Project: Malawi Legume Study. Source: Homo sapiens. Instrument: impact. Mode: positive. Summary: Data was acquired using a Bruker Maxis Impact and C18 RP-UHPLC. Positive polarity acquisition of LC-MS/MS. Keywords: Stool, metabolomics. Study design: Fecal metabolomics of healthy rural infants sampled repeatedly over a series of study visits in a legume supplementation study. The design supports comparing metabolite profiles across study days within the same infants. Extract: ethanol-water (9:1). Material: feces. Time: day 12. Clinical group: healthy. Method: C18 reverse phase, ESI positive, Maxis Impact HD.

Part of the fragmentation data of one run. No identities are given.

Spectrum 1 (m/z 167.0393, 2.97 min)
mz 84.966 intensity 999
mz 102.974 intensity 173
mz 120.096 intensity 61
mz 120.989 intensity 89
mz 125.991 intensity 236
mz 133.986 intensity 52
mz 138.996 intensity 43
mz 144.001 intensity 212
mz 162.009 intensity 160
mz 162.036 intensity 60

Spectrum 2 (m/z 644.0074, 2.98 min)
mz 225.993 intensity 43
mz 331.957 intensity 42
mz 442.439 intensity 40
mz 455.990 intensity 41
mz 474.925 intensity 49
mz 598.426 intensity 50
mz 602.020 intensity 215
mz 602.408 intensity 40
mz 603.029 intensity 37
mz 640.493 intensity 42
mz 641.003 intensity 444
mz 641.507 intensity 57
mz 642.012 intensity 85
mz 644.014 intensity 999

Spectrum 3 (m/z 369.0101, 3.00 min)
mz 157.005 intensity 427
mz 245.945 intensity 472
mz 247.933 intensity 599
mz 257.968 intensity 345
mz 271.927 intensity 300
mz 295.040 intensity 336
mz 320.119 intensity 354
mz 328.665 intensity 345
mz 331.220 intensity 318
mz 339.217 intensity 354
mz 349.005 intensity 999
mz 357.982 intensity 327
mz 360.011 intensity 372
mz 367.210 intensity 327

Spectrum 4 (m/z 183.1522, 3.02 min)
mz 85.072 intensity 217
mz 97.974 intensity 149
mz 137.022 intensity 120
mz 141.023 intensity 78
mz 141.968 intensity 126
mz 154.101 intensity 110
mz 155.982 intensity 74
mz 156.142 intensity 999
mz 159.950 intensity 123
mz 159.974 intensity 275
mz 177.984 intensity 97
mz 178.983 intensity 113
mz 179.110 intensity 136
mz 183.150 intensity 410

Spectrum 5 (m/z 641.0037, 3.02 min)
mz 241.973 intensity 216
mz 246.925 intensity 175
mz 247.932 intensity 206
mz 263.086 intensity 216
mz 296.209 intensity 175
mz 404.164 intensity 180
mz 455.985 intensity 175
mz 489.887 intensity 175
mz 492.887 intensity 170
mz 582.006 intensity 263
mz 602.022 intensity 783
mz 619.958 intensity 227
mz 622.020 intensity 494
mz 640.999 intensity 999

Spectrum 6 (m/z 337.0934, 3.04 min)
mz 131.052 intensity 564
mz 183.005 intensity 845
mz 190.950 intensity 615
mz 198.084 intensity 999
mz 210.046 intensity 538
mz 210.963 intensity 666
mz 228.047 intensity 666
mz 234.066 intensity 717
mz 243.108 intensity 717
mz 261.266 intensity 845
mz 273.047 intensity 512
mz 295.121 intensity 717
mz 313.216 intensity 717
mz 335.197 intensity 666

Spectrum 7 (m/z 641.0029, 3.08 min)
mz 210.957 intensity 259
mz 262.122 intensity 259
mz 311.951 intensity 416
mz 356.716 intensity 259
mz 357.041 intensity 296
mz 453.989 intensity 370
mz 478.172 intensity 315
mz 537.995 intensity 296
mz 538.903 intensity 259
mz 542.050 intensity 278
mz 552.592 intensity 296
mz 582.007 intensity 453
mz 602.015 intensity 999
mz 637.969 intensity 370

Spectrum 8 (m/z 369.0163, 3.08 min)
mz 81.075 intensity 571
mz 187.971 intensity 428
mz 196.926 intensity 357
mz 229.926 intensity 701
mz 245.942 intensity 357
mz 247.931 intensity 642
mz 254.926 intensity 464
mz 309.954 intensity 488
mz 311.950 intensity 428
mz 339.005 intensity 595
mz 349.012 intensity 999
mz 349.205 intensity 416
mz 352.247 intensity 440
mz 367.083 intensity 380

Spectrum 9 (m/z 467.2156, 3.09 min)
mz 175.117 intensity 84
mz 205.144 intensity 84
mz 208.878 intensity 98
mz 262.005 intensity 101
mz 280.904 intensity 81
mz 345.025 intensity 111
mz 363.045 intensity 145
mz 386.831 intensity 88
mz 393.174 intensity 101
mz 416.985 intensity 95
mz 424.987 intensity 84
mz 431.175 intensity 155
mz 465.183 intensity 95
mz 467.211 intensity 999

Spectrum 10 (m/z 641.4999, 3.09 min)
mz 264.061 intensity 168
mz 290.932 intensity 210
mz 307.032 intensity 216
mz 373.966 intensity 273
mz 414.884 intensity 168
mz 442.797 intensity 179
mz 538.001 intensity 210
mz 562.002 intensity 310
mz 562.716 intensity 205
mz 582.010 intensity 221
mz 597.964 intensity 200
mz 602.026 intensity 999
mz 603.025 intensity 226
mz 641.501 intensity 237

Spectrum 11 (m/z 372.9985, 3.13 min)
mz 196.927 intensity 448
mz 247.936 intensity 525
mz 269.943 intensity 563
mz 293.043 intensity 563
mz 297.991 intensity 474
mz 328.744 intensity 525
mz 331.958 intensity 563
mz 348.010 intensity 999
mz 348.701 intensity 448
mz 349.007 intensity 628
mz 350.004 intensity 640
mz 351.005 intensity 474
mz 358.014 intensity 704
mz 360.029 intensity 628

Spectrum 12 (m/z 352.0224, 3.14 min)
mz 153.026 intensity 79
mz 164.080 intensity 59
mz 183.047 intensity 41
mz 197.054 intensity 43
mz 243.068 intensity 93
mz 254.091 intensity 50
mz 268.961 intensity 41
mz 271.063 intensity 999
mz 274.068 intensity 40
mz 290.932 intensity 47
mz 291.175 intensity 59
mz 307.024 intensity 46
mz 328.995 intensity 76

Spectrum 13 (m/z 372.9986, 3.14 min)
mz 102.063 intensity 513
mz 149.064 intensity 621
mz 150.168 intensity 607
mz 227.969 intensity 486
mz 245.936 intensity 621
mz 247.946 intensity 500
mz 251.960 intensity 500
mz 269.946 intensity 594
mz 285.948 intensity 472
mz 293.037 intensity 999
mz 330.885 intensity 500
mz 342.006 intensity 554
mz 355.954 intensity 594
mz 360.011 intensity 621

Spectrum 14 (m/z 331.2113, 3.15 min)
mz 85.032 intensity 83
mz 131.004 intensity 69
mz 149.067 intensity 190
mz 192.107 intensity 60
mz 209.065 intensity 72
mz 229.041 intensity 78
mz 263.065 intensity 60
mz 289.140 intensity 69
mz 291.053 intensity 78
mz 307.000 intensity 107
mz 321.101 intensity 60
mz 325.859 intensity 92
mz 329.196 intensity 132
mz 331.210 intensity 999

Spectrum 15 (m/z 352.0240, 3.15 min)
mz 124.077 intensity 76
mz 145.033 intensity 48
mz 161.099 intensity 45
mz 164.868 intensity 48
mz 214.917 intensity 42
mz 253.052 intensity 60
mz 271.065 intensity 999
mz 272.035 intensity 48
mz 272.069 intensity 150
mz 273.065 intensity 45
mz 288.938 intensity 56
mz 302.068 intensity 61
mz 313.200 intensity 73
mz 349.016 intensity 55

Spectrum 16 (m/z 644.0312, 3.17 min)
mz 168.012 intensity 100
mz 358.980 intensity 126
mz 389.205 intensity 106
mz 423.195 intensity 113
mz 517.994 intensity 116
mz 518.032 intensity 100
mz 552.010 intensity 168
mz 602.022 intensity 409
mz 628.472 intensity 126
mz 640.005 intensity 116
mz 641.002 intensity 999
mz 641.499 intensity 226
mz 641.964 intensity 106
mz 642.012 intensity 155

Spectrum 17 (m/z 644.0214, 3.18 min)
mz 254.930 intensity 78
mz 271.134 intensity 95
mz 309.953 intensity 78
mz 485.295 intensity 85
mz 518.012 intensity 92
mz 525.650 intensity 85
mz 527.183 intensity 85
mz 541.998 intensity 92
mz 582.022 intensity 80
mz 602.020 intensity 580
mz 619.948 intensity 85
mz 622.033 intensity 175
mz 641.000 intensity 999
mz 641.505 intensity 415

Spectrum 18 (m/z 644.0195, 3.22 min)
mz 214.922 intensity 147
mz 393.967 intensity 175
mz 429.669 intensity 170
mz 457.000 intensity 189
mz 459.969 intensity 157
mz 488.771 intensity 147
mz 519.011 intensity 170
mz 582.011 intensity 161
mz 602.025 intensity 999
mz 603.021 intensity 451
mz 604.027 intensity 157
mz 617.971 intensity 147
mz 641.003 intensity 515
mz 641.508 intensity 401

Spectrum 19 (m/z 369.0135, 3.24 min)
mz 86.103 intensity 449
mz 201.973 intensity 321
mz 212.935 intensity 321
mz 214.873 intensity 312
mz 216.183 intensity 321
mz 229.924 intensity 431
mz 269.937 intensity 348
mz 271.931 intensity 385
mz 285.946 intensity 412
mz 338.921 intensity 339
mz 339.005 intensity 999
mz 339.999 intensity 321
mz 349.002 intensity 660
mz 360.026 intensity 605

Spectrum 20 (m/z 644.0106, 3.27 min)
mz 296.930 intensity 27
mz 333.927 intensity 29
mz 498.005 intensity 39
mz 504.963 intensity 25
mz 519.994 intensity 34
mz 562.579 intensity 27
mz 593.667 intensity 39
mz 602.018 intensity 138
mz 603.026 intensity 35
mz 631.016 intensity 25
mz 641.001 intensity 255
mz 641.457 intensity 29
mz 641.511 intensity 89
mz 644.008 intensity 999

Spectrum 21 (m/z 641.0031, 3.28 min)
mz 254.924 intensity 233
mz 291.968 intensity 168
mz 349.143 intensity 180
mz 363.901 intensity 203
mz 373.930 intensity 180
mz 400.112 intensity 197
mz 455.987 intensity 263
mz 517.942 intensity 174
mz 540.009 intensity 239
mz 557.040 intensity 269
mz 602.031 intensity 772
mz 631.497 intensity 185
mz 637.977 intensity 174
mz 640.996 intensity 999

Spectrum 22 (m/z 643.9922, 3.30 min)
mz 256.999 intensity 117
mz 375.293 intensity 113
mz 406.889 intensity 109
mz 460.004 intensity 125
mz 461.460 intensity 113
mz 540.012 intensity 234
mz 581.987 intensity 113
mz 601.943 intensity 109
mz 602.016 intensity 821
mz 603.020 intensity 320
mz 617.956 intensity 129
mz 621.176 intensity 129
mz 641.012 intensity 999
mz 641.509 intensity 267

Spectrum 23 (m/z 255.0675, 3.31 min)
mz 137.094 intensity 83
mz 142.981 intensity 95
mz 145.051 intensity 66
mz 163.028 intensity 92
mz 207.053 intensity 81
mz 220.069 intensity 92
mz 222.057 intensity 104
mz 228.097 intensity 112
mz 229.110 intensity 78
mz 231.067 intensity 72
mz 232.019 intensity 101
mz 232.998 intensity 109
mz 250.944 intensity 98
mz 255.069 intensity 999

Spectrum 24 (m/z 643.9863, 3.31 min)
mz 164.080 intensity 199
mz 222.063 intensity 167
mz 245.937 intensity 199
mz 300.916 intensity 167
mz 353.954 intensity 230
mz 401.018 intensity 204
mz 471.216 intensity 183
mz 519.783 intensity 167
mz 542.005 intensity 293
mz 562.022 intensity 225
mz 602.016 intensity 685
mz 622.010 intensity 214
mz 641.004 intensity 999
mz 641.504 intensity 408

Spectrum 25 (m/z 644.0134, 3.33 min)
mz 316.090 intensity 17
mz 343.933 intensity 19
mz 477.072 intensity 24
mz 540.008 intensity 21
mz 550.982 intensity 19
mz 562.018 intensity 36
mz 582.008 intensity 18
mz 597.954 intensity 17
mz 602.028 intensity 107
mz 622.050 intensity 34
mz 641.002 intensity 238
mz 641.496 intensity 84
mz 642.005 intensity 32
mz 644.010 intensity 999

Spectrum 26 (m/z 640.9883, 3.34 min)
mz 86.103 intensity 237
mz 122.032 intensity 210
mz 203.026 intensity 204
mz 284.909 intensity 204
mz 352.946 intensity 243
mz 393.972 intensity 250
mz 415.975 intensity 210
mz 518.002 intensity 401
mz 540.025 intensity 237
mz 582.979 intensity 237
mz 597.516 intensity 250
mz 597.968 intensity 217
mz 602.021 intensity 999
mz 603.037 intensity 296

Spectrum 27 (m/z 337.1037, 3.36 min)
mz 154.937 intensity 54
mz 162.926 intensity 46
mz 174.940 intensity 52
mz 201.022 intensity 58
mz 213.050 intensity 46
mz 254.009 intensity 46
mz 266.077 intensity 48
mz 271.209 intensity 54
mz 279.040 intensity 46
mz 292.922 intensity 54
mz 313.216 intensity 56
mz 331.212 intensity 101
mz 335.223 intensity 70
mz 337.105 intensity 999

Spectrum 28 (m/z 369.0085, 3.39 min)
mz 198.078 intensity 313
mz 203.082 intensity 279
mz 245.937 intensity 356
mz 246.924 intensity 330
mz 247.935 intensity 999
mz 268.160 intensity 279
mz 297.993 intensity 372
mz 328.353 intensity 322
mz 340.016 intensity 296
mz 347.881 intensity 296
mz 349.012 intensity 483
mz 355.978 intensity 330
mz 360.012 intensity 322
mz 367.225 intensity 271

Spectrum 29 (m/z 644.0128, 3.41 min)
mz 239.950 intensity 49
mz 263.955 intensity 52
mz 269.114 intensity 49
mz 360.256 intensity 47
mz 501.365 intensity 54
mz 502.003 intensity 69
mz 504.613 intensity 47
mz 584.399 intensity 51
mz 602.015 intensity 180
mz 621.945 intensity 49
mz 637.983 intensity 65
mz 641.004 intensity 269
mz 641.524 intensity 64
mz 644.010 intensity 999

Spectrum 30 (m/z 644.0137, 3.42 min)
mz 97.105 intensity 22
mz 250.969 intensity 21
mz 288.958 intensity 22
mz 296.903 intensity 27
mz 339.116 intensity 21
mz 540.023 intensity 30
mz 582.020 intensity 25
mz 602.028 intensity 104
mz 603.031 intensity 25
mz 622.028 intensity 29
mz 640.224 intensity 27
mz 641.010 intensity 241
mz 641.507 intensity 42
mz 644.009 intensity 999
